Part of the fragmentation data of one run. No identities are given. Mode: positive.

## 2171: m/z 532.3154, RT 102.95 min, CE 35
ions = [(172.9033, 10), (194.8189, 9), (196.2489, 9), (207.0863, 100), (220.8631, 12), (245.7753, 11), (245.8132, 10), (245.8854, 8), (245.9022, 9), (251.1124, 26), (276.9217, 11), (295.1391, 33), (325.1922, 14), (325.2318, 11), (325.3344, 15), (378.7870, 15), (425.0076, 23), (425.2363, 53), (441.8598, 8), (462.5395, 8), (480.3521, 11), (508.4382, 8), (508.6051, 9), (508.7538, 14)]

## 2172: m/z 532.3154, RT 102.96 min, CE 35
ions = [(154.0176, 2), (163.0604, 9), (207.0864, 67), (208.0849, 7), (208.0924, 3), (251.1128, 41), (251.1433, 2), (263.1119, 18), (295.1386, 45), (307.1381, 8), (327.7438, 3), (335.1873, 5), (339.1641, 6), (351.1646, 21), (383.1406, 2), (383.1909, 16), (425.2375, 100), (460.4227, 4), (502.0424, 2), (526.2933, 2)]

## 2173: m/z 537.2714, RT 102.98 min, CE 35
ions = [(152.9870, 1), (161.8099, 1), (209.0652, 1), (209.0778, 1), (213.8226, 1), (243.8751, 1), (255.7506, 1), (267.8565, 1), (267.9089, 1), (269.0936, 1), (276.0664, 1), (276.1695, 1), (310.9730, 1), (356.3820, 1), (380.9647, 1), (381.0443, 3), (381.9594, 1), (441.9140, 1), (441.9629, 1), (442.0473, 1), (442.2806, 1), (453.0741, 1), (453.1100, 1), (463.8257, 1), (480.5406, 1), (510.2011, 1), (515.0554, 1), (537.2703, 100)]

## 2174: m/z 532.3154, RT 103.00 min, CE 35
ions = [(163.0603, 16), (207.0863, 100), (208.0849, 34), (209.0834, 24), (251.1129, 28), (252.1118, 11), (253.1089, 11), (263.1115, 13), (278.2117, 5), (278.2882, 5), (295.1390, 25), (296.1410, 22), (297.0118, 6), (297.1344, 10), (351.1649, 12), (352.1678, 12), (353.1641, 8), (381.0449, 11), (384.0880, 5), (384.1948, 9), (425.0073, 9), (425.2381, 36), (426.2395, 89), (427.2358, 23), (438.0268, 5), (458.9542, 6), (480.4552, 8), (509.5430, 5)]

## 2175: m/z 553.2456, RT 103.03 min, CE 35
ions = [(208.7782, 27), (315.7415, 32), (315.7744, 21), (342.6658, 24), (381.0522, 100), (390.7000, 26), (390.7686, 21), (407.1842, 24), (441.9503, 24), (442.0434, 23), (480.4420, 82), (545.5667, 30), (551.5762, 25)]

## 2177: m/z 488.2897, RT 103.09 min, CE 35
ions = [(171.8363, 23), (172.8480, 43), (232.1479, 31), (251.1128, 96), (263.1081, 51), (266.2926, 25), (267.2401, 29), (297.7896, 33), (315.7939, 27), (318.2723, 30), (380.9962, 25), (381.0527, 68), (381.2118, 100), (403.3191, 49), (420.3872, 26), (430.8238, 39), (431.7273, 25), (452.3312, 27), (452.4335, 24), (452.4576, 26), (463.7088, 44)]

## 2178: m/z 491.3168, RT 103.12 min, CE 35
ions = [(199.9012, 30), (199.9272, 35), (341.1686, 48), (343.1353, 41), (343.2585, 25), (375.7882, 24), (375.8142, 33), (384.2111, 100), (384.2887, 24), (391.4348, 27), (429.8680, 29), (441.8668, 27), (442.0455, 52), (459.3484, 33), (465.2560, 47), (465.3423, 26), (469.3818, 35), (480.4807, 67), (480.5244, 26)]

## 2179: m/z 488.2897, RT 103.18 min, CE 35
ions = [(173.9319, 3), (233.9605, 5), (240.1292, 4), (251.1126, 82), (251.1480, 5), (252.0958, 5), (252.1102, 20), (291.8390, 3), (291.9416, 4), (300.7468, 4), (316.7415, 3), (334.8500, 5), (339.1076, 4), (339.1647, 22), (340.1218, 3), (340.1677, 20), (340.2209, 5), (381.0588, 13), (381.2118, 73), (382.2138, 100), (382.2542, 4), (382.3855, 5), (382.4610, 4), (382.7798, 4), (420.9039, 5), (455.8557, 3), (455.9568, 5), (456.1253, 3)]

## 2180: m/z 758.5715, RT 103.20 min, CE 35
ions = [(244.0887, 31), (247.2049, 32), (269.7994, 38), (270.1759, 53), (276.2610, 90), (294.2443, 38), (327.7414, 45), (381.0515, 100), (394.6548, 44), (404.2405, 33), (418.0311, 38), (430.6786, 43), (440.5329, 41), (473.0695, 40), (509.4450, 36), (605.3896, 30), (613.6752, 47), (649.8705, 36), (653.6470, 38), (654.9547, 35), (655.6397, 32), (655.8728, 33), (666.3281, 31), (674.0416, 36), (680.7654, 38), (697.3101, 34), (733.4167, 31), (734.7328, 32)]

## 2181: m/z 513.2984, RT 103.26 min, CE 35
ions = [(131.9110, 4), (165.1261, 3), (165.1321, 4), (165.1395, 4), (165.1599, 4), (285.9366, 6), (286.0139, 5), (306.8488, 4), (307.6924, 4), (379.1884, 100), (380.0195, 7), (381.0547, 8), (406.6878, 4), (406.7939, 4), (406.8682, 4), (409.0941, 5), (409.2717, 18), (425.0096, 6), (460.4369, 7)]

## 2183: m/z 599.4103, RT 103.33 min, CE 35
ions = [(173.0930, 33), (173.1048, 32), (192.2211, 32), (201.0824, 36), (221.1439, 27), (221.1532, 94), (244.9790, 34), (244.9975, 34), (344.1595, 27), (390.8022, 30), (441.7873, 35), (441.8979, 27), (442.0551, 51), (442.1930, 41), (442.5168, 27), (488.7162, 26), (502.2890, 100), (502.4107, 29), (516.4193, 61), (526.4100, 28), (539.1206, 31), (541.5494, 28), (541.8736, 49), (552.2972, 32), (552.5862, 31), (563.1365, 29), (581.3026, 44), (581.4007, 86)]

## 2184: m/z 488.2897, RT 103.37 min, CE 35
ions = [(164.0506, 4), (168.2043, 3), (185.9136, 3), (185.9571, 3), (207.0886, 4), (212.8599, 3), (251.1134, 50), (251.1476, 4), (252.1122, 16), (253.1099, 35), (339.1654, 16), (340.1672, 21), (341.1602, 10), (345.2253, 4), (345.3257, 3), (372.2554, 5), (381.0565, 6), (381.2129, 57), (381.4309, 3), (382.2147, 100), (383.2091, 51), (391.2625, 6), (394.7702, 3), (402.8631, 3), (402.9122, 3), (409.2833, 5), (447.4611, 3), (465.0388, 3)]

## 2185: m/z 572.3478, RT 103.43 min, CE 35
ions = [(177.1340, 25), (200.1681, 41), (256.7980, 28), (256.8841, 22), (256.9052, 28), (262.8212, 21), (265.0742, 21), (265.1561, 30), (265.1791, 21), (309.2477, 26), (329.0042, 23), (329.6742, 28), (329.7213, 25), (329.7707, 28), (372.0124, 29), (380.9558, 24), (381.0504, 100), (381.1002, 22), (421.3487, 25), (421.3819, 22), (433.7001, 32), (491.5090, 28), (504.9611, 24), (533.8050, 27), (534.0649, 24)]

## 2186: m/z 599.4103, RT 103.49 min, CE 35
ions = [(203.1424, 7), (207.1381, 5), (221.1533, 38), (222.1568, 21), (223.1477, 7), (314.2186, 7), (365.2459, 9), (366.2496, 15), (376.2339, 9), (378.2509, 10), (381.0522, 6), (387.2535, 11), (388.2556, 14), (391.2625, 15), (392.2656, 41), (414.2862, 8), (419.2946, 15), (420.2966, 38), (431.2973, 7), (432.2974, 28), (486.3063, 5), (507.3463, 11), (508.3499, 47), (526.2063, 6), (537.8967, 4), (542.3694, 10), (544.3500, 24), (582.4017, 100)]

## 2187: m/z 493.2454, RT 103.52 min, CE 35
ions = [(128.8410, 6), (130.0080, 5), (135.1663, 7), (202.7677, 5), (202.8065, 6), (261.9356, 7), (271.6957, 5), (285.1845, 29), (296.3314, 23), (313.2172, 14), (315.7115, 7), (325.1350, 5), (325.1833, 5), (325.2166, 100), (325.2466, 6), (325.2874, 5), (325.3277, 6), (392.9915, 5), (393.0889, 7), (407.8985, 5), (408.0150, 5), (419.2562, 5), (419.3647, 5), (455.4034, 5), (455.4772, 8), (476.2741, 6), (476.4774, 6), (476.7649, 5)]

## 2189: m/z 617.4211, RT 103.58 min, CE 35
ions = [(175.8239, 18), (175.8552, 17), (243.2721, 17), (260.1010, 22), (260.1218, 18), (334.8361, 16), (372.0592, 29), (374.0966, 17), (374.1461, 16), (381.0539, 100), (381.0927, 24), (423.4191, 19), (423.4905, 16), (472.4486, 17), (614.0145, 20)]

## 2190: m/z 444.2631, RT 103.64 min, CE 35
ions = [(147.1012, 4), (295.1386, 27), (337.1854, 100), (381.0444, 3)]

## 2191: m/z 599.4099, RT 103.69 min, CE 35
ions = [(158.1989, 50), (182.0583, 39), (198.1597, 42), (198.2039, 33), (198.2280, 31), (220.2332, 40), (366.3836, 34), (366.4209, 34), (381.0419, 100), (381.0683, 57), (383.4190, 36), (409.1918, 36), (413.3068, 44), (436.1728, 33), (436.3507, 55), (458.7754, 74), (512.2411, 46), (552.4259, 38), (569.6033, 34), (569.6592, 33), (581.6360, 100)]

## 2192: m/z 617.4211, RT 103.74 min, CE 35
ions = [(170.0231, 40), (170.0330, 33), (170.8022, 28), (170.8290, 28), (172.9089, 29), (172.9242, 46), (176.9829, 31), (238.9747, 33), (239.0935, 27), (246.0541, 30), (251.1405, 27), (251.1556, 43), (279.3452, 29), (326.9529, 28), (327.0212, 46), (361.0437, 29), (381.0638, 100), (457.8637, 36), (466.2978, 37), (466.4167, 34), (478.2078, 37), (478.4296, 30), (480.4743, 70), (502.3084, 53), (581.1860, 34), (600.4193, 56), (600.4999, 29), (600.6956, 52)]

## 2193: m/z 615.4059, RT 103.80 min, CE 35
ions = [(206.1444, 7), (206.1973, 6), (240.2293, 7), (240.2620, 7), (269.7314, 10), (269.7484, 7), (355.0168, 7), (381.0527, 27), (385.0402, 7), (387.4556, 9), (409.2127, 6), (494.3417, 7), (523.1917, 7), (523.3422, 100), (525.7940, 14), (526.2709, 11), (526.4295, 8), (552.5858, 7), (597.3966, 47)]

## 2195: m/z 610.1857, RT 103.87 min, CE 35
ions = [(155.9525, 2), (177.9472, 3), (177.9513, 3), (183.8243, 2), (183.9822, 4), (267.0006, 6), (293.9877, 2), (355.0703, 100), (356.4370, 2), (362.0492, 3), (381.0457, 8), (394.6539, 6), (407.4262, 2), (409.4000, 2), (427.8772, 2), (428.0277, 2), (442.0092, 12), (490.2052, 2), (490.3603, 3), (496.8758, 3), (501.7703, 3), (501.8702, 2), (502.0854, 2), (506.1030, 2), (550.8973, 2), (581.4344, 2)]

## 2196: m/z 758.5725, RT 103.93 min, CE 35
ions = [(211.1597, 41), (229.9476, 28), (230.0673, 31), (230.9879, 23), (231.0318, 24), (231.0740, 25), (254.8584, 29), (262.9238, 26), (263.0007, 23), (263.1028, 31), (342.4035, 28), (353.8128, 27), (373.4359, 24), (393.2841, 29), (393.3514, 27), (404.3146, 24), (422.2107, 42), (428.2226, 26), (442.0096, 100), (480.3604, 25), (504.3889, 23), (564.2444, 25), (569.4482, 24), (569.5105, 24), (608.2087, 27), (611.9587, 25), (650.1182, 40), (736.6750, 96)]

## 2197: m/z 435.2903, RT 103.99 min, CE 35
ions = [(115.9769, 10), (122.0275, 9), (139.9850, 18), (233.1548, 20), (238.8981, 12), (238.9494, 14), (251.1502, 22), (277.1574, 12), (281.1884, 28), (285.1831, 21), (297.1390, 13), (297.1857, 20), (299.1812, 13), (299.2014, 100), (300.2240, 11), (300.2397, 13), (335.2008, 21), (335.2373, 43), (356.4047, 12), (359.2383, 59), (377.2498, 74), (393.2819, 24), (395.6640, 9), (399.2711, 47), (409.0372, 12), (409.2051, 12), (417.1701, 10), (417.2805, 80)]

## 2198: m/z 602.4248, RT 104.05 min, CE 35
ions = [(162.9971, 58), (178.8890, 67), (178.9087, 70), (217.0708, 55), (237.7273, 69), (240.9159, 86), (240.9742, 62), (242.7353, 55), (242.7488, 54), (276.8593, 56), (280.1182, 80), (334.7326, 65), (334.9016, 57), (356.2699, 62), (403.2356, 57), (442.0177, 89), (442.0453, 100), (450.7278, 56), (450.9281, 53), (480.2929, 52), (552.1486, 60), (552.7635, 72), (555.4857, 74), (556.0739, 84), (562.5142, 52), (578.1145, 87), (578.1893, 56), (581.6679, 69)]

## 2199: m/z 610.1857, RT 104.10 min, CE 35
ions = [(186.0169, 6), (203.1599, 5), (203.2090, 5), (225.0677, 6), (225.1256, 8), (304.1273, 7), (304.2498, 9), (314.9398, 6), (314.9989, 8), (315.0313, 5), (355.0706, 85), (355.1256, 7), (355.9532, 6), (356.0710, 100), (381.2865, 6), (418.0027, 8), (425.0076, 7), (480.0422, 5), (480.3151, 8), (495.7209, 6), (495.7780, 6), (495.8918, 8), (519.9481, 6), (521.7116, 8), (526.0230, 10), (526.2776, 6), (555.5185, 7), (598.7426, 6)]

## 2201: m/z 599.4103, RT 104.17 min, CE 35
ions = [(218.1004, 17), (220.7611, 20), (306.1173, 10), (306.2029, 10), (334.9149, 8), (352.6515, 9), (381.0608, 37), (422.8219, 8), (460.3603, 9), (460.4453, 19), (480.4493, 17), (488.1697, 10), (488.3192, 8), (499.4800, 8), (499.6857, 8), (502.1877, 10), (502.3064, 16), (507.3459, 58), (552.6356, 8), (581.0480, 8), (581.2480, 10), (581.3983, 100)]

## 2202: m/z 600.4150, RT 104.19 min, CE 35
ions = [(181.1217, 12), (185.1319, 8), (193.1007, 8), (195.1167, 11), (197.1320, 13), (203.1429, 19), (206.1085, 8), (207.1162, 13), (207.1378, 16), (209.1322, 26), (209.1534, 10), (211.1480, 12), (221.1321, 11), (221.1533, 74), (222.1565, 26), (223.1477, 18), (233.1531, 10), (235.1473, 9), (237.1479, 10), (247.1689, 14), (251.1796, 9), (378.2501, 7), (392.2665, 12), (420.2968, 9), (507.3455, 13), (508.3501, 58), (582.4022, 100), (583.4047, 9)]

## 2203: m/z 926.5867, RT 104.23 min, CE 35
ions = [(267.1010, 14), (267.1498, 12), (267.1668, 13), (296.8438, 27), (311.7192, 14), (356.1094, 13), (357.8393, 16), (381.0517, 70), (425.0219, 31), (441.9471, 14), (451.8704, 14), (452.1199, 16), (452.3585, 13), (452.4065, 12), (539.5850, 13), (619.1796, 13), (651.6402, 16), (651.8415, 15), (690.8326, 18), (699.5575, 21), (712.5499, 16), (736.6857, 100), (786.8968, 16), (789.3047, 50), (789.5477, 14), (850.0208, 53), (880.2352, 16), (915.8562, 24)]

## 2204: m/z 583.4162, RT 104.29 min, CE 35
ions = [(183.0720, 11), (220.2625, 11), (221.1537, 36), (221.1753, 11), (234.2712, 13), (247.9058, 24), (320.3795, 14), (341.0351, 14), (341.8773, 11), (374.2579, 42), (376.2377, 21), (381.0539, 25), (400.2598, 11), (401.2865, 33), (414.2895, 51), (425.0222, 27), (425.0684, 14), (425.1573, 23), (476.3310, 67), (508.3445, 15), (524.9319, 12), (526.2195, 28), (565.1274, 10), (565.1863, 10), (565.4058, 66), (567.3838, 100), (567.4570, 12), (581.7770, 10)]

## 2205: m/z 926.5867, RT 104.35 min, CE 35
ions = [(345.0660, 31), (345.0959, 24), (345.1834, 32), (363.9244, 50), (389.7610, 27), (409.2467, 36), (438.3330, 29), (438.4511, 35), (456.9055, 29), (471.6595, 62), (480.1838, 28), (552.2173, 27), (577.7075, 35), (659.2170, 34), (736.6762, 66), (789.3221, 100), (809.8024, 28), (810.2294, 30), (810.4185, 24), (850.0191, 66), (895.1547, 25), (895.5362, 29), (899.5478, 36), (900.3055, 53), (918.6646, 26), (919.3303, 37)]

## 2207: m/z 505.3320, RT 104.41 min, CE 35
ions = [(147.1334, 8), (179.8887, 10), (226.9952, 8), (227.0080, 8), (245.2116, 9), (245.2625, 8), (278.2693, 11), (278.3134, 10), (288.0703, 11), (307.1206, 10), (334.8373, 9), (334.8759, 16), (337.9791, 13), (372.2302, 8), (381.0470, 22), (381.1621, 11), (386.0504, 10), (386.2288, 11), (405.1255, 8), (405.2285, 11), (405.2789, 100), (409.2746, 23), (440.8253, 8), (441.0576, 8), (442.0212, 30), (442.1386, 8), (459.3578, 8), (469.5435, 8)]

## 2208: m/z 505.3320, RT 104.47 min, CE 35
ions = [(144.1317, 24), (144.1408, 24), (144.1519, 22), (163.1760, 26), (164.1377, 38), (202.7621, 22), (202.7747, 26), (204.8121, 22), (204.8278, 21), (224.1341, 21), (224.1703, 21), (224.2136, 20), (259.2902, 24), (259.3174, 35), (280.0518, 23), (280.0642, 25), (280.1291, 28), (290.8207, 47), (300.3660, 21), (327.9190, 20), (366.7101, 24), (397.3149, 38), (406.3809, 24), (409.3016, 46), (425.0438, 51), (442.0452, 100), (442.1078, 25), (458.9255, 24)]

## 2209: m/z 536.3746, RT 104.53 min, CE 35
ions = [(147.1477, 23), (147.1657, 31), (147.1745, 24), (188.2345, 57), (196.7758, 31), (200.1432, 19), (334.9587, 21), (378.3302, 22), (378.4064, 26), (442.0186, 62), (502.2955, 100), (502.3874, 22), (509.5201, 20), (509.6038, 44), (509.7660, 32), (522.3661, 30), (526.2733, 23)]

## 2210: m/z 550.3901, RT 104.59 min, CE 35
ions = [(167.8195, 19), (174.1643, 12), (179.0581, 15), (198.9437, 12), (198.9924, 15), (210.2189, 19), (210.2555, 15), (246.0880, 11), (251.8080, 12), (257.1339, 19), (280.7555, 12), (286.3019, 19), (297.3673, 11), (356.3868, 12), (371.9998, 11), (391.6685, 12), (393.2431, 100), (409.3150, 14), (425.4135, 19), (442.0272, 54), (479.3143, 16), (480.3832, 11), (502.3042, 43), (506.8498, 20), (506.9845, 11), (507.0821, 15), (525.9418, 15), (526.3546, 13)]

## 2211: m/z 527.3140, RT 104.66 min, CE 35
ions = [(393.2041, 100)]

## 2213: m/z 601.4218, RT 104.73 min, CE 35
ions = [(161.2094, 5), (172.1773, 3), (227.7760, 3), (256.9892, 5), (267.2076, 4), (269.7910, 3), (277.9883, 3), (352.2396, 11), (356.3954, 3), (366.2547, 6), (378.2520, 11), (381.0518, 16), (389.7834, 6), (409.1972, 4), (418.2884, 9), (441.8029, 3), (442.0156, 9), (442.0550, 4), (507.3477, 16), (508.1842, 3), (508.3521, 86), (508.7852, 4), (509.3541, 12), (564.2850, 3), (569.4233, 3), (581.6036, 14), (582.1478, 3), (582.4042, 100)]

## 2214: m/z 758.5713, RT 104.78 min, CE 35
ions = [(216.9200, 26), (219.7513, 22), (222.8967, 37), (231.1662, 24), (240.8570, 23), (263.1940, 24), (321.1047, 30), (340.2211, 31), (356.6519, 26), (374.3486, 23), (374.3894, 32), (400.7024, 23), (400.7583, 30), (409.2900, 77), (442.0293, 100), (502.3080, 56), (513.7437, 27), (523.9008, 40), (545.1347, 24), (613.7123, 32), (630.7873, 25), (637.8091, 28), (638.0698, 31), (638.4844, 26), (705.1863, 27), (705.5331, 28), (722.8437, 28), (736.7050, 97)]

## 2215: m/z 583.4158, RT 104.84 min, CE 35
ions = [(235.9188, 20), (235.9335, 20), (294.3582, 23), (306.1193, 25), (315.7349, 25), (315.8204, 20), (325.1544, 19), (329.6899, 20), (361.8990, 24), (362.0684, 19), (381.0450, 100), (402.0749, 34), (409.2835, 57), (410.7603, 26), (441.9927, 60), (442.0303, 59), (526.0013, 22), (552.5027, 42)]

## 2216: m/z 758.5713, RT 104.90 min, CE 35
ions = [(215.0796, 19), (222.2131, 16), (249.9061, 17), (275.8384, 16), (278.8801, 19), (300.3725, 19), (300.9321, 17), (316.7372, 16), (316.8344, 17), (342.9230, 22), (342.9499, 16), (380.1670, 16), (381.0623, 47), (434.5046, 25), (435.2255, 19), (442.0304, 65), (477.1146, 17), (478.0273, 26), (478.3305, 27), (496.3452, 65), (497.4423, 17), (502.3199, 100), (581.6827, 17), (589.0170, 22), (589.2693, 19), (690.1219, 23), (711.7484, 17), (736.7075, 63)]

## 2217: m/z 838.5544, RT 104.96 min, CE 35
ions = [(251.7767, 14), (253.2159, 11), (299.3579, 10), (312.2166, 18), (337.2749, 20), (412.9396, 10), (413.0787, 11), (442.0394, 33), (526.0808, 12), (539.2816, 20), (540.2985, 28), (541.2834, 65), (552.2892, 10), (570.6701, 13), (575.5037, 100), (575.8533, 11), (576.7973, 14), (601.6834, 12), (624.5632, 12), (624.8132, 11), (643.5457, 12), (671.7308, 13), (730.7488, 10), (736.7204, 58), (807.1021, 10), (807.3334, 12), (821.9011, 11), (822.1953, 11)]

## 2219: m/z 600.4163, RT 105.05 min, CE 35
ions = [(198.7785, 18), (198.7964, 19), (198.8303, 12), (230.2097, 19), (230.2224, 17), (253.7250, 13), (281.0674, 22), (288.9090, 17), (290.8070, 30), (313.0513, 13), (313.1286, 13), (321.2890, 30), (347.9155, 13), (409.1516, 14), (425.0171, 36), (428.1847, 13), (442.0205, 78), (480.2794, 15), (483.0127, 16), (483.0583, 15), (502.2939, 37), (507.3430, 42), (508.3511, 100), (511.0801, 17), (511.1608, 13), (515.7145, 17), (577.4803, 14), (582.1499, 18)]

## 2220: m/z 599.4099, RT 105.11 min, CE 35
ions = [(175.2260, 11), (196.7959, 16), (205.8539, 11), (215.0585, 10), (255.8289, 19), (256.8841, 9), (312.1592, 16), (359.3954, 12), (367.3881, 13), (380.2871, 9), (380.7841, 13), (380.8874, 10), (396.8811, 9), (397.0742, 10), (397.1117, 10), (409.1464, 9), (428.2047, 10), (442.0085, 18), (452.8136, 8), (499.5562, 9), (502.2802, 23), (507.1745, 10), (507.3471, 100), (508.2662, 9), (580.9844, 10), (581.0726, 11), (581.3987, 42), (581.5831, 98)]

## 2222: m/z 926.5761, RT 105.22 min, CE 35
ions = [(256.9897, 22), (290.8526, 14), (302.9343, 24), (351.6694, 20), (356.3274, 17), (409.2077, 15), (447.0689, 16), (460.3976, 18), (460.4384, 27), (480.5100, 21), (484.6828, 19), (528.3971, 23), (552.2809, 18), (650.2247, 20), (736.7007, 100), (771.3466, 16), (782.7790, 24), (783.4780, 29), (871.1173, 27), (871.4028, 33)]

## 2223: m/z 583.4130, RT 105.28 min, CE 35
ions = [(183.1262, 38), (183.9288, 34), (211.8706, 48), (247.8375, 37), (270.8521, 34), (285.2320, 38), (291.3291, 35), (291.3636, 31), (296.7377, 32), (307.8946, 36), (350.6819, 32), (356.3033, 44), (381.0307, 67), (381.0591, 81), (388.8946, 32), (389.0209, 42), (389.0562, 41), (392.1235, 43), (409.2891, 52), (442.0165, 100), (447.6657, 30), (447.8152, 28), (502.2041, 32), (502.2634, 64), (502.3128, 50), (552.4869, 95), (570.7460, 31), (581.3367, 32)]

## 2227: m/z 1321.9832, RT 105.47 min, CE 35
ions = [(441.7510, 30), (442.0135, 88), (461.0517, 23), (461.1964, 34), (483.3860, 22), (502.2843, 93), (595.2695, 23), (711.5187, 38), (716.6491, 30), (733.7533, 27), (734.1794, 28), (849.9983, 95), (939.9540, 33), (1105.0010, 100)]

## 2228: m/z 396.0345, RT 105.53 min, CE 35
ions = [(113.0855, 22), (119.8396, 25), (172.8900, 21), (178.1214, 19), (180.8880, 20), (180.9001, 18), (189.0328, 23), (206.8526, 21), (216.2398, 23), (216.2457, 23), (222.0389, 20), (240.1831, 19), (240.2165, 22), (251.1380, 38), (264.1058, 20), (264.1299, 18), (291.8624, 18), (312.0452, 18), (325.0300, 20), (325.0895, 18), (325.1364, 19), (358.9469, 19), (359.0485, 23), (375.7348, 24), (380.8379, 29), (380.9365, 22), (381.0408, 100), (394.2953, 21)]

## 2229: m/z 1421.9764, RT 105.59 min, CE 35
ions = [(381.0441, 62), (387.3956, 26), (401.1262, 32), (502.2795, 100), (581.0111, 36), (584.5291, 24), (639.8398, 24), (711.4502, 23), (811.7563, 21), (812.6750, 22), (850.0085, 92), (1032.5045, 24), (1033.6721, 27), (1114.3684, 27), (1114.6584, 25), (1190.3633, 26), (1381.2222, 79)]

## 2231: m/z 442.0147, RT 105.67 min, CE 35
ions = [(111.0009, 70), (117.1571, 61), (121.0184, 60), (122.0497, 59), (128.1376, 60), (132.0264, 63), (138.1344, 63), (150.1144, 56), (189.9952, 49), (195.9370, 89), (286.7171, 70), (286.8234, 59), (307.7013, 89), (349.8792, 71), (368.1809, 54), (368.3463, 87), (368.3805, 79), (381.0565, 98), (390.6860, 59), (409.1044, 62), (420.9947, 100), (421.2250, 60), (429.3484, 70), (429.3937, 68)]

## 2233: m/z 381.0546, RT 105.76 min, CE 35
ions = [(95.9803, 70), (132.9823, 96), (181.1944, 71), (181.2177, 63), (185.1519, 65), (185.1543, 64), (203.2123, 61), (243.7709, 67), (243.8306, 77), (267.2607, 100), (267.2979, 61), (315.7814, 60), (318.6537, 91)]

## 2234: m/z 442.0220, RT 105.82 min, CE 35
ions = [(115.1140, 14), (115.1197, 14), (150.9596, 15), (194.1156, 16), (194.1434, 19), (213.1472, 17), (220.7658, 37), (231.2128, 16), (250.2695, 26), (274.3177, 16), (274.3379, 22), (332.6875, 33), (381.0560, 75), (401.0289, 18), (401.2129, 21), (401.2526, 20), (411.3076, 25), (411.3755, 18), (420.3295, 18), (420.4201, 24), (442.0217, 100)]

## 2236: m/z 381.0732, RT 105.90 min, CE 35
ions = [(106.9342, 54), (108.9378, 45), (170.0535, 51), (170.0704, 39), (184.0373, 63), (198.0526, 52), (198.0746, 86), (227.9880, 45), (230.9659, 43), (257.9148, 47), (268.8757, 43), (268.9350, 64), (293.0967, 47), (293.1156, 61), (306.9571, 98), (320.2256, 39), (334.8064, 58), (334.8778, 100), (339.1314, 91), (346.7166, 42)]

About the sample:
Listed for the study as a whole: Petroselinum crispum, blank sample
Mass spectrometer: LTQ-FT (Thermo Fisher Scientific)
Sample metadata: tissue: shoot; cultivar: Paramount; treatment: greenhouse grown, 34S labeled
Study: LC-MS analysis of parsley
Repository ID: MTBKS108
